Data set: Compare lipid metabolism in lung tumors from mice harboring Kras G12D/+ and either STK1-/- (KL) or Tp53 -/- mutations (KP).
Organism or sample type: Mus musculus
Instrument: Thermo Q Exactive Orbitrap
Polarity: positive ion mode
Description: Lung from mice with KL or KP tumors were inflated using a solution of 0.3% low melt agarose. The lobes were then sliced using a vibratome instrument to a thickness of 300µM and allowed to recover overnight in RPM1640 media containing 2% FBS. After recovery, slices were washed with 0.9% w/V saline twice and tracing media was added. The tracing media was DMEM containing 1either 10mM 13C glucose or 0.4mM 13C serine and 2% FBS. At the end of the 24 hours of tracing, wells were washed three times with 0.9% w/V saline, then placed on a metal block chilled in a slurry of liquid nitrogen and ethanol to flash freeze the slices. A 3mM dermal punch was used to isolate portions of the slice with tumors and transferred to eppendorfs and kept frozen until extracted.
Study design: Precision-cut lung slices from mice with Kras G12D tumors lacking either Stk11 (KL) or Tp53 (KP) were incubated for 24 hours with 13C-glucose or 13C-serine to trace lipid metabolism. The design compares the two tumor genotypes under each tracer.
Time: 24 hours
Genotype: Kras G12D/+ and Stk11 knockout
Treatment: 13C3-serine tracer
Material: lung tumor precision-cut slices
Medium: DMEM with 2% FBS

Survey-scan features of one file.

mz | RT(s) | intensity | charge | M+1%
877.716 | 1045 | 7.3e5 | - | -
880.787 | 1045 | 7.0e5 | - | -
724.645 | 1045 | 6.2e5 | - | -
548.540 | 1045 | 1.0e6 | 1 | 40
1647.448 | 1046 | 9.2e5 | - | -
913.841 | 1046 | 8.4e5 | - | -
932.859 | 1046 | 2.1e6 | - | -
748.681 | 1046 | 1.1e6 | - | -
782.723 | 1047 | 6.6e5 | 1 | 63
894.696 | 1047 | 8.1e5 | - | -
798.661 | 1047 | 6.5e5 | 1 | 40
563.540 | 1047 | 6.3e5 | - | -
927.793 | 1048 | 1.2e6 | - | -
724.527 | 1048 | 7.4e5 | 1 | 54
937.841 | 1048 | 7.2e5 | - | -
915.848 | 1048 | 6.9e5 | - | -
941.699 | 1049 | 2.1e6 | - | -
936.873 | 1049 | 1.1e6 | - | -
944.709 | 1050 | 2.7e6 | - | -
963.795 | 1050 | 6.2e5 | - | -
936.838 | 1050 | 1.1e6 | - | -
925.725 | 1051 | 7.4e6 | - | -
930.741 | 1051 | 2.3e6 | - | -
927.731 | 1051 | 1.8e6 | - | -
800.712 | 1051 | 1.3e6 | - | -
942.702 | 1051 | 1.3e6 | 1 | 43
937.880 | 1051 | 7.9e5 | - | -
945.713 | 1052 | 1.9e6 | 1 | 35
864.765 | 1052 | 1.2e6 | - | -
926.728 | 1052 | 5.2e6 | - | -
953.790 | 1052 | 1.8e6 | - | -
935.779 | 1052 | 1.8e6 | - | -
965.802 | 1052 | 1.5e6 | 1 | 61
1009.891 | 1052 | 1.0e6 | 1 | 64
962.792 | 1052 | 9.5e5 | - | -
929.834 | 1052 | 6.2e5 | - | -
886.768 | 1053 | 3.4e6 | - | -
1006.880 | 1053 | 1.1e6 | - | -
801.716 | 1053 | 8.1e5 | 1 | 40
552.498 | 1053 | 7.1e5 | - | -
